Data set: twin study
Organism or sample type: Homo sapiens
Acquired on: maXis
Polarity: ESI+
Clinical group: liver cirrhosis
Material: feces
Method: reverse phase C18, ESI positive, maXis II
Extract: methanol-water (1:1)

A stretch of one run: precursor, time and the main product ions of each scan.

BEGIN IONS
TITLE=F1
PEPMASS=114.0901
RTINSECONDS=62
90.945 10
91.001 9
96.079 7
114.090 100
END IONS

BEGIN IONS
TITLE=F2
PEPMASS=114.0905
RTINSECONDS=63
87.053 6
90.945 12
97.064 5
114.089 100
END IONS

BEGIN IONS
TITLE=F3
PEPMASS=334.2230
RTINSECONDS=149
79.053 3
83.082 7
86.095 5
97.099 15
120.082 4
126.100 4
128.098 4
153.091 4
166.107 4
167.816 3
168.090 5
173.128 12
174.131 5
183.097 4
201.132 10
203.105 4
215.080 3
215.127 92
216.128 6
217.132 4
219.104 5
222.107 4
230.064 4
263.035 5
288.202 6
296.089 4
304.693 4
305.186 4
310.033 4
316.156 4
317.023 6
332.100 3
332.207 21
334.224 100
END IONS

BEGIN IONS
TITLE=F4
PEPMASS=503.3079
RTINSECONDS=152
86.095 21
87.042 12
89.058 73
90.057 16
129.098 10
133.085 100
134.089 10
142.999 8
177.112 25
178.998 10
179.132 9
180.007 10
184.037 8
194.084 12
201.079 13
217.094 14
219.116 13
223.071 11
229.159 12
235.057 11
239.172 12
252.056 12
259.037 9
284.145 8
302.114 10
328.676 12
329.073 10
338.200 11
349.147 12
362.110 14
362.158 11
377.236 9
399.139 9
481.154 11
484.176 11
491.209 14
END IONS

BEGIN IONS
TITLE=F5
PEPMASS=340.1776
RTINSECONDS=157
84.079 6
91.038 8
126.089 8
147.116 8
150.093 8
151.060 7
152.059 7
158.981 7
169.079 7
180.107 10
181.077 14
181.132 6
200.138 10
207.111 7
211.063 5
215.132 9
219.135 6
220.099 10
249.051 9
260.062 7
269.070 8
270.869 6
277.046 5
281.122 5
288.128 13
292.158 12
293.058 9
317.207 5
335.962 5
338.102 8
338.170 9
340.180 100
END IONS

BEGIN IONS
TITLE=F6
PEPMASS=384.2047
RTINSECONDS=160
89.060 10
111.038 3
126.083 3
134.042 6
143.065 4
164.990 3
177.110 4
181.014 3
199.094 6
201.092 5
211.051 3
221.146 3
233.049 4
249.154 5
250.156 3
264.097 3
311.237 3
329.164 6
336.189 4
348.202 3
374.675 5
381.698 10
381.727 4
382.191 9
384.206 100
END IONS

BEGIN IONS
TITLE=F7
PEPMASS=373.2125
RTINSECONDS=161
80.056 29
86.096 16
89.056 32
120.077 19
133.082 67
144.077 26
153.079 30
166.090 100
176.106 14
177.109 84
188.097 27
199.123 18
210.117 33
220.065 13
254.142 27
265.174 15
314.150 13
318.696 15
359.652 15
362.148 14
362.175 14
362.224 51
369.211 23
371.170 25
371.226 15
373.212 35
END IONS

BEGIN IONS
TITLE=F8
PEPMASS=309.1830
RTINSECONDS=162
83.084 6
94.027 7
120.077 8
126.092 24
137.088 9
140.025 7
147.043 5
148.073 5
164.066 8
165.165 7
166.084 17
178.039 4
180.183 4
183.034 5
184.101 13
191.084 37
192.089 4
193.160 4
217.004 5
223.080 8
239.132 6
247.121 6
249.161 6
251.066 7
253.786 8
262.110 5
263.070 5
265.250 5
266.153 9
281.129 8
284.194 11
289.104 6
291.171 100
292.174 29
294.089 9
309.183 46
END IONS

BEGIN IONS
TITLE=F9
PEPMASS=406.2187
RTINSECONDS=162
83.079 7
89.063 7
102.066 7
103.040 6
107.068 4
110.072 5
120.081 6
125.056 6
132.084 7
133.088 11
134.082 6
144.079 9
153.082 7
155.094 13
166.091 22
169.077 6
180.035 5
198.047 5
210.042 4
215.089 7
218.085 5
221.067 6
224.140 4
227.128 5
228.080 4
233.057 7
259.003 7
287.112 5
295.189 5
307.039 7
321.117 6
344.119 4
360.653 8
376.676 6
394.672 6
406.217 100
END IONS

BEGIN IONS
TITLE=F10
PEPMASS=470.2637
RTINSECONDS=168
83.083 9
108.075 6
110.073 11
120.082 6
126.094 22
134.093 7
140.106 6
144.081 6
152.073 6
156.078 6
158.907 8
173.134 7
179.068 6
180.097 6
181.101 10
198.086 8
198.104 6
211.123 11
213.143 6
226.140 10
227.168 11
245.172 7
256.112 9
270.132 10
282.935 7
286.174 8
328.157 6
344.178 16
345.183 56
346.182 16
354.189 8
383.262 6
447.102 6
467.659 6
468.316 6
470.264 100
END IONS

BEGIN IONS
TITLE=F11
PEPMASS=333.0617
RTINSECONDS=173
106.037 14
106.110 4
133.929 10
149.064 19
149.130 10
158.898 7
171.120 10
183.034 4
188.064 9
188.981 8
193.116 7
228.114 13
259.203 10
261.009 7
274.148 8
292.959 8
333.059 100
END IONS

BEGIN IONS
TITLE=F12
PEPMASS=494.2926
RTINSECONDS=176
98.096 3
122.063 2
206.192 2
260.236 2
396.327 52
397.327 14
398.322 3
399.328 2
412.322 2
414.280 3
414.338 100
415.339 19
416.353 5
492.217 2
494.296 97
END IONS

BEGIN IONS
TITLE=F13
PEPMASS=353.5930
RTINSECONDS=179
75.042 6
78.032 13
95.088 4
106.027 41
107.031 4
109.100 4
124.012 7
124.038 100
125.047 4
132.090 4
139.043 5
139.072 4
147.082 5
147.116 3
149.032 4
150.093 4
164.070 5
196.059 4
210.058 9
211.092 4
212.059 9
226.169 4
229.062 6
230.072 4
232.995 4
275.213 4
302.062 5
311.112 4
322.109 4
326.032 4
327.996 4
331.130 5
334.262 5
335.184 4
335.226 5
350.226 4
END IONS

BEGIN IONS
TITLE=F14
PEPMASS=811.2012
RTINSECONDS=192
78.032 27
106.028 100
124.039 27
131.049 5
169.925 3
184.115 4
214.037 4
221.079 4
223.032 4
234.092 6
245.165 5
263.079 4
265.078 6
291.074 5
323.038 4
332.141 4
369.088 4
371.229 5
373.176 5
418.181 4
419.093 4
454.212 4
480.104 4
531.187 4
563.323 4
565.119 9
606.951 5
688.175 21
689.179 4
696.981 4
697.228 5
784.216 4
789.370 4
808.352 7
809.297 4
811.203 83
END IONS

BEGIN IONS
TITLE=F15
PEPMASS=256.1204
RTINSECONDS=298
80.947 3
109.066 2
111.044 5
111.077 3
115.056 3
127.039 3
168.068 5
174.067 8
177.022 3
181.074 3
182.085 3
188.083 10
191.114 3
195.089 4
196.098 19
197.104 6
200.082 5
203.109 22
205.105 10
210.116 3
215.106 26
216.108 8
217.108 16
218.118 4
226.110 100
227.114 5
233.115 16
238.113 15
256.118 6
END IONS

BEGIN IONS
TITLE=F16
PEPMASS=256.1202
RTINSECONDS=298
130.061 3
131.064 5
137.097 6
163.059 5
168.065 5
180.070 5
181.075 4
188.080 11
189.090 11
190.093 5
193.073 5
195.093 4
196.096 13
200.080 4
201.084 4
203.107 22
205.104 13
213.123 5
215.105 48
216.111 27
217.103 15
224.109 7
226.111 100
226.143 7
227.113 6
229.204 4
230.082 5
231.093 3
234.019 4
237.125 3
238.111 37
239.107 8
244.091 4
250.159 4
256.122 31
END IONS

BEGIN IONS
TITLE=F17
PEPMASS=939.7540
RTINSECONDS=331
321.210 11
339.221 49
340.220 7
345.238 13
357.231 39
358.235 8
375.242 17
376.246 2
639.489 100
640.492 35
641.493 8
END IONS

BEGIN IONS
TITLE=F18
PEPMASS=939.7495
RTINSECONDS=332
136.041 5
164.012 4
195.103 5
197.084 5
241.097 4
287.152 5
291.067 4
321.205 18
322.214 12
339.220 66
339.273 5
339.709 4
340.229 24
341.121 4
341.245 12
342.248 8
343.222 9
345.238 13
345.742 4
355.367 5
356.223 10
357.229 100
358.235 22
359.237 11
361.222 4
375.240 41
376.244 6
439.166 4
472.217 5
584.361 4
594.161 4
639.481 54
640.485 41
641.492 14
641.971 5
720.955 6
END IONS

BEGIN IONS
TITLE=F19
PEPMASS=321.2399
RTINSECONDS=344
143.001 91
161.030 91
256.125 100
END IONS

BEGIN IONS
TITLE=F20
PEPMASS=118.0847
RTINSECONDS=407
76.931 8
85.035 9
96.941 14
104.935 10
118.086 100
END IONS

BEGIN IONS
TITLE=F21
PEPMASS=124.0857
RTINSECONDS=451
123.091 10
123.970 7
124.037 8
124.086 100
END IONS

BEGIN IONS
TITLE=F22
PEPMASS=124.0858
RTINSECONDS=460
123.052 10
123.077 8
123.096 8
124.037 5
124.085 100
END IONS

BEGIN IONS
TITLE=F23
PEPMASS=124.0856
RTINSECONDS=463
83.058 3
96.080 8
124.087 100
END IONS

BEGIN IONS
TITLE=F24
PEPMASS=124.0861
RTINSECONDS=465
83.054 4
124.087 100
END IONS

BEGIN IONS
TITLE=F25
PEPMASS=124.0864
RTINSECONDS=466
83.059 16
124.085 100
END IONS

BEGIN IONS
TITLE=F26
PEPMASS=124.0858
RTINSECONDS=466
107.061 8
124.085 100
END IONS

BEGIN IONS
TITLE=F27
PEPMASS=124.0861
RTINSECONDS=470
83.063 3
124.086 100
END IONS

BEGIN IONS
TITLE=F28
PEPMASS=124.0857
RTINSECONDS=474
106.086 9
124.087 100
END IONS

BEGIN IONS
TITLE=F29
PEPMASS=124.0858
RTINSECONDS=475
123.092 13
123.966 5
124.036 19
124.086 100
END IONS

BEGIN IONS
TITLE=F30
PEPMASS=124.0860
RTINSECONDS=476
84.053 7
124.086 100
END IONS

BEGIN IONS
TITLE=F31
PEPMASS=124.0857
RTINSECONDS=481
83.062 7
84.043 6
84.060 5
124.086 100
END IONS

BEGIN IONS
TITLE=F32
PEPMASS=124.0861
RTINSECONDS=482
108.069 8
124.086 100
END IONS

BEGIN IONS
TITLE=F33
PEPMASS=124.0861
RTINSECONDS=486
123.092 15
124.035 9
124.088 100
124.121 8
END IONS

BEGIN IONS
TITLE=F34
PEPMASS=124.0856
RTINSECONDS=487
82.065 5
83.061 4
97.077 7
107.057 4
124.086 100
END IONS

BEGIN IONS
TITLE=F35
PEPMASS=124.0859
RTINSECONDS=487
98.095 3
124.085 100
END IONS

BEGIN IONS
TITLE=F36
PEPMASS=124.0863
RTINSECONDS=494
83.058 15
124.087 100
END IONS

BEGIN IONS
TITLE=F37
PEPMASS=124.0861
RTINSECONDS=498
107.061 3
124.085 100
END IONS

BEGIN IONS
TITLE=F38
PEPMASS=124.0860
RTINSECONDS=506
83.056 5
124.085 100
END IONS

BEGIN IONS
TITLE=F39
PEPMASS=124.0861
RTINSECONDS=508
107.060 4
124.085 100
END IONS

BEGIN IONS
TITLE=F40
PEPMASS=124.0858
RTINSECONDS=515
83.060 4
116.946 3
124.086 100
END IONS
